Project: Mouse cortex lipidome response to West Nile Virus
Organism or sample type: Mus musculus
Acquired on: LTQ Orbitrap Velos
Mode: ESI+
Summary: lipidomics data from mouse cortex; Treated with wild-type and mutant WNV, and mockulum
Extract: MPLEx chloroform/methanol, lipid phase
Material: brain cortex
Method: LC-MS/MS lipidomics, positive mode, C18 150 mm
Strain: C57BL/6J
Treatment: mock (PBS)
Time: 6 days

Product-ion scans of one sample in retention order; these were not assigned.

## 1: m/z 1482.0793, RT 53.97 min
mz | I(rel)
478.5084 | 9
734.7168 | 100
735.5663 | 27
746.5972 | 34
747.5884 | 26
748.7281 | 10
749.5229 | 6
760.8454 | 5
1114.2339 | 26
1116.0240 | 6

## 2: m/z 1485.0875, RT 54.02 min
mz | I(rel)
570.5662 | 25
694.4938 | 58
734.7533 | 51
750.7593 | 44
751.6777 | 22
753.8809 | 100
754.7399 | 24
1117.2209 | 36
1119.2319 | 35
1120.3489 | 29

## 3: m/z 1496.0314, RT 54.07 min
mz | I(rel)
734.6707 | 89
735.6741 | 100
736.6912 | 16
748.5552 | 42
749.7045 | 16
760.6676 | 81
761.6393 | 99
762.6405 | 25
774.7713 | 14
775.7413 | 13

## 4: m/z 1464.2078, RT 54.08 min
mz | I(rel)
367.4236 | 3
715.8905 | 4
731.6769 | 72
732.6204 | 100
733.8460 | 27
835.9579 | 5
914.8478 | 41
915.8191 | 63
916.8673 | 25
918.1664 | 5

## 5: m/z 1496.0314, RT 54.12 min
mz | I(rel)
734.6077 | 36
735.6570 | 83
736.6704 | 84
737.6630 | 32
749.6052 | 18
760.6252 | 40
761.6644 | 97
762.6465 | 100
763.6173 | 52
776.7748 | 19

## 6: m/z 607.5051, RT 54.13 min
mz | I(rel)
157.0972 | 7
213.1310 | 7
239.1942 | 20
279.3146 | 100
295.2011 | 8
315.3273 | 8
329.2347 | 9
493.6927 | 7
515.5865 | 8
571.4136 | 12

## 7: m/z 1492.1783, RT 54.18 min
mz | I(rel)
731.7049 | 57
732.7264 | 9
745.7626 | 4
760.6893 | 74
761.6323 | 16
774.6720 | 8
775.7176 | 2
943.7549 | 100
944.7234 | 21

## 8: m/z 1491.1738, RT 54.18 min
mz | I(rel)
713.6952 | 2
731.7034 | 54
745.7988 | 2
760.6797 | 76
761.4171 | 2
774.7053 | 7
863.8606 | 3
884.7366 | 2
943.7223 | 100
944.5504 | 3

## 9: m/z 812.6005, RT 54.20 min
mz | I(rel)
184.0452 | 100
184.9988 | 25
186.0977 | 11
627.5453 | 2

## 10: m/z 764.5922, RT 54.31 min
mz | I(rel)
124.9997 | 3
184.0730 | 100
185.0767 | 43
186.0773 | 45
187.0807 | 10

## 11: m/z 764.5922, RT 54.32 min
mz | I(rel)
184.0272 | 100
184.9932 | 55
186.0763 | 37
187.0450 | 8
525.4319 | 3
623.6259 | 13
721.8667 | 6
755.3463 | 3

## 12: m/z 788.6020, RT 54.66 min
mz | I(rel)
184.0378 | 100
185.1303 | 35
186.1151 | 17
480.4384 | 3
504.3679 | 3
506.6599 | 3
523.5624 | 6
603.6719 | 11
647.5104 | 4
690.5912 | 12

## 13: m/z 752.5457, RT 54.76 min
mz | I(rel)
184.0738 | 6
208.0464 | 4
264.2681 | 19
412.2312 | 5
441.8323 | 5
609.5078 | 6
610.5255 | 13
611.5295 | 100

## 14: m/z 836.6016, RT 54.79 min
mz | I(rel)
184.0170 | 100
185.0008 | 18
186.0127 | 7
651.6237 | 25

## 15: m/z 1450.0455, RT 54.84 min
mz | I(rel)
361.3329 | 9
364.3064 | 34
365.3068 | 15
583.5529 | 13
707.7676 | 10
724.9037 | 74
725.6982 | 100
726.6182 | 67
947.8888 | 11
948.8367 | 39

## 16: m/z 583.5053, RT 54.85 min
mz | I(rel)
187.0354 | 31
243.2910 | 23
285.1184 | 45
313.3733 | 33
325.3680 | 31
370.3738 | 25
507.5962 | 48
509.6017 | 100
564.6756 | 52
565.4667 | 55

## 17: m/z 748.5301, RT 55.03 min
mz | I(rel)
184.0719 | 35
385.7193 | 9
577.7014 | 11
606.6686 | 17
623.7672 | 9
625.6620 | 32
649.7742 | 10
704.0396 | 13
704.6781 | 100
705.6764 | 9

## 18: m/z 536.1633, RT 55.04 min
mz | I(rel)
149.0447 | 62
167.0552 | 22
221.0842 | 11
223.0633 | 9
225.0427 | 8
281.0508 | 62
299.0613 | 100
344.9760 | 38
359.0280 | 15
415.0360 | 19

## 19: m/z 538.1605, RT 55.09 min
mz | I(rel)
149.0445 | 88
167.0550 | 27
281.0505 | 56
282.0510 | 25
283.0476 | 61
299.0609 | 86
300.0617 | 41
301.0582 | 100
346.9734 | 31
417.0335 | 75

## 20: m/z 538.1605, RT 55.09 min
mz | I(rel)
281.0179 | 10
282.1845 | 5
283.0822 | 11
505.1113 | 43
521.1448 | 100

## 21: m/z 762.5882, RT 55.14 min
mz | I(rel)
183.9937 | 100
184.9433 | 28
186.0737 | 11
378.2799 | 5
479.9532 | 3
505.4433 | 3
744.9352 | 6

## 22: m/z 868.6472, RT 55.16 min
mz | I(rel)
354.2860 | 6
478.4579 | 4
586.4628 | 9
685.4175 | 23
727.6981 | 100
744.7040 | 6
809.0782 | 29
810.5385 | 21

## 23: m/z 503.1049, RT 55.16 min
mz | I(rel)
149.0445 | 100
167.0550 | 31
221.0839 | 19
239.0942 | 10
281.0503 | 47
299.0609 | 75
341.0167 | 10
344.9753 | 51
359.0276 | 18
415.0352 | 25

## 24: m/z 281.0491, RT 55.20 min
mz | I(rel)
95.0854 | 1
109.1010 | 1
229.0004 | 1
245.2261 | 1
251.0018 | 1
263.2369 | 1
265.0191 | 17
266.9983 | 6
281.0505 | 100

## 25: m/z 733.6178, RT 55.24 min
mz | I(rel)
184.0233 | 100
292.2705 | 6
293.2380 | 4
715.7441 | 5

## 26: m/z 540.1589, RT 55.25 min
mz | I(rel)
149.0446 | 87
151.0413 | 60
283.0475 | 63
299.0611 | 27
300.0620 | 28
301.0582 | 100
302.0587 | 36
303.0557 | 43
346.9732 | 29
348.9695 | 27

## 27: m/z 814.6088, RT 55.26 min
mz | I(rel)
124.9996 | 4
184.0730 | 100
185.0767 | 39
186.0774 | 40
187.0807 | 9

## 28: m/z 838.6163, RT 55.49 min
mz | I(rel)
184.0053 | 100
185.0232 | 23
186.0163 | 10
627.6658 | 6
653.7023 | 15
740.7517 | 3

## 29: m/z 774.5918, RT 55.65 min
mz | I(rel)
184.0321 | 74
354.2569 | 19
435.2638 | 4
452.4101 | 16
508.7658 | 16
509.5385 | 14
650.5021 | 100
674.8462 | 38
676.5933 | 58
756.6829 | 14

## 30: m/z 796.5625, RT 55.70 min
mz | I(rel)
146.9813 | 8
184.0728 | 100
252.2671 | 4
264.2680 | 36
293.8849 | 4
334.7511 | 4
508.5426 | 4
513.0887 | 4
551.1393 | 5
655.5468 | 11

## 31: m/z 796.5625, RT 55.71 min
mz | I(rel)
604.7841 | 4
616.6652 | 100
618.8002 | 4
634.7914 | 33
653.6385 | 9
654.7322 | 3
655.6921 | 27
778.7321 | 4

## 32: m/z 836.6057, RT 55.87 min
mz | I(rel)
184.0022 | 100
184.9941 | 3
651.5916 | 18
819.7428 | 3

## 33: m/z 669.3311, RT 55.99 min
mz | I(rel)
277.3320 | 7
283.2544 | 3
284.3230 | 3
295.2907 | 100
311.2937 | 3
340.1104 | 25
651.4927 | 16
652.3342 | 98

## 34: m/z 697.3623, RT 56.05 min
mz | I(rel)
221.0446 | 33
452.4511 | 51
469.3319 | 34
535.7160 | 34
537.6906 | 55
572.6491 | 29
573.6105 | 30
599.5262 | 90
679.6357 | 100
680.5214 | 59

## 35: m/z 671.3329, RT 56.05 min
mz | I(rel)
151.1595 | 7
221.1583 | 3
295.2530 | 29
296.2564 | 21
341.1111 | 12
342.0516 | 34
554.7960 | 13
573.6280 | 9
653.7490 | 11
654.3940 | 100

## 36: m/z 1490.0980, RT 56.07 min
mz | I(rel)
603.6238 | 59
604.6171 | 100
605.5837 | 40
744.6287 | 41
745.6003 | 67
746.6794 | 32

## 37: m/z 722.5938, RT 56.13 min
mz | I(rel)
166.1767 | 2
184.0257 | 100
185.1472 | 27
186.1390 | 7
625.6934 | 3

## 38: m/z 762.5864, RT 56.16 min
mz | I(rel)
184.1588 | 53
184.9989 | 19
262.2870 | 23
340.0527 | 77
405.4726 | 29
510.1065 | 21
582.6728 | 100
600.7082 | 45
622.2794 | 20
650.5882 | 15

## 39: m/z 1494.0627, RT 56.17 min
mz | I(rel)
718.6537 | 7
719.6752 | 11
720.6282 | 100
734.6609 | 18
760.7207 | 6
774.6890 | 81
775.6489 | 14
788.7750 | 16
957.7709 | 10
1435.2212 | 9

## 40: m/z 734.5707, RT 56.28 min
mz | I(rel)
166.1630 | 5
184.0938 | 100
565.4401 | 4
611.4285 | 5
679.2842 | 7
716.4659 | 4
734.5713 | 30

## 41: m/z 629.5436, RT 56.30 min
mz | I(rel)
203.1646 | 3
204.1678 | 3
269.2297 | 5
270.2365 | 6
271.2408 | 3
340.7187 | 2
341.3428 | 64
342.3151 | 100
343.2955 | 47
396.3592 | 2

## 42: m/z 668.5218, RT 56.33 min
mz | I(rel)
125.0761 | 2
181.2327 | 4
283.2755 | 16
295.3100 | 60
311.3253 | 15
340.0969 | 25
411.4279 | 2
651.2381 | 2
652.4442 | 100

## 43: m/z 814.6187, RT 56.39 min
mz | I(rel)
184.0484 | 100
185.0100 | 20
186.1297 | 8
673.6351 | 11
771.5691 | 13

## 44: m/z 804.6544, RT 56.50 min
mz | I(rel)
415.4608 | 19
420.2787 | 5
549.5354 | 11
623.3055 | 14
624.7850 | 100
625.8734 | 10
642.6297 | 24
663.6049 | 7
747.6715 | 18
787.3867 | 11

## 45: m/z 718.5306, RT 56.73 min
mz | I(rel)
184.0931 | 100
377.4423 | 7
464.4032 | 6
478.4498 | 29
577.6622 | 53
579.4518 | 9
619.5980 | 7
673.6282 | 6
690.6385 | 12
699.8054 | 11

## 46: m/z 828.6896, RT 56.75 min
mz | I(rel)
153.8947 | 6
184.0728 | 100
185.0769 | 10
186.0767 | 14
372.3568 | 6
417.0996 | 7
472.2261 | 7
645.4737 | 9
649.4684 | 7
651.5170 | 9

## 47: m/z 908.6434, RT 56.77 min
mz | I(rel)
215.2492 | 6
492.4028 | 14
548.3607 | 9
623.5959 | 8
654.5162 | 8
667.7445 | 7
851.6770 | 19
852.6421 | 100
853.5310 | 6
890.0889 | 17

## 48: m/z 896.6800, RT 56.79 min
mz | I(rel)
206.2249 | 18
320.6974 | 16
385.1905 | 30
575.5332 | 17
705.2732 | 33
739.7017 | 24
798.7434 | 36
809.6316 | 68
836.9679 | 40
878.7642 | 100

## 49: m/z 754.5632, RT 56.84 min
mz | I(rel)
364.2573 | 100
365.2725 | 94
366.3344 | 15
389.3605 | 38
390.2923 | 69
391.3500 | 12
613.6995 | 10
694.7233 | 8
735.6218 | 64
736.6821 | 16

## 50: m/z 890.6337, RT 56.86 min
mz | I(rel)
184.0728 | 100
185.0768 | 12
186.0762 | 7
208.0007 | 6
252.2708 | 5
264.2678 | 60
282.2790 | 6
705.5963 | 5
707.3848 | 5
731.7265 | 5

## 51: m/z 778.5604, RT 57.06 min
mz | I(rel)
385.3440 | 15
386.4034 | 25
387.3403 | 23
389.3949 | 8
390.2886 | 31
392.3956 | 76
393.3430 | 100
394.3600 | 41
760.6500 | 47

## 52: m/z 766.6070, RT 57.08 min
mz | I(rel)
183.9708 | 100
185.0209 | 61
185.9694 | 55
187.0591 | 21
526.4501 | 7
586.6511 | 7
604.7050 | 3
625.5649 | 7
668.8854 | 3
749.5219 | 3

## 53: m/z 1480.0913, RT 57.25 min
mz | I(rel)
385.6722 | 22
636.7134 | 27
703.9315 | 45
718.8104 | 21
761.0148 | 24
776.7079 | 68
777.5684 | 24
778.6625 | 100
955.1935 | 28
1025.7875 | 39

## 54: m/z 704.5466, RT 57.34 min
mz | I(rel)
313.3562 | 23
340.3718 | 45
341.3144 | 25
364.4383 | 81
365.4290 | 100
366.3083 | 44
391.3320 | 50
392.3195 | 26
563.5569 | 99
686.6630 | 64

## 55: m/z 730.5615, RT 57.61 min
mz | I(rel)
339.3558 | 13
340.2767 | 20
341.3507 | 11
390.3112 | 61
391.2994 | 100
392.2826 | 58
589.6630 | 11
711.7063 | 3
712.6324 | 24

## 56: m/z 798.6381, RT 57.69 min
mz | I(rel)
407.3493 | 2
414.3611 | 8
505.3389 | 7
506.6650 | 3
530.7850 | 3
657.6290 | 16
675.6190 | 7
755.5823 | 100
756.6084 | 5
798.6464 | 15

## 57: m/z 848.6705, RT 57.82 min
mz | I(rel)
184.0616 | 57
241.1270 | 61
581.6313 | 54
625.7015 | 44
642.1655 | 63
707.7744 | 100
830.7643 | 72

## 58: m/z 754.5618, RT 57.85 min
mz | I(rel)
361.2712 | 14
362.2718 | 24
363.2991 | 13
390.3505 | 2
392.2822 | 68
393.2855 | 100
394.3103 | 40
613.6097 | 9
735.7173 | 10
736.6389 | 20

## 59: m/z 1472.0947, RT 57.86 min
mz | I(rel)
361.3738 | 20
392.4146 | 9
496.3581 | 5
579.6528 | 77
720.7684 | 65
752.5358 | 100
970.9446 | 31
1080.7842 | 7
1331.1296 | 12
1454.3190 | 6

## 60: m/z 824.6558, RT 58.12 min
mz | I(rel)
184.0920 | 45
185.0976 | 27
583.5115 | 16
641.5601 | 9
644.7477 | 76
683.6583 | 7
765.7767 | 100
780.1547 | 20
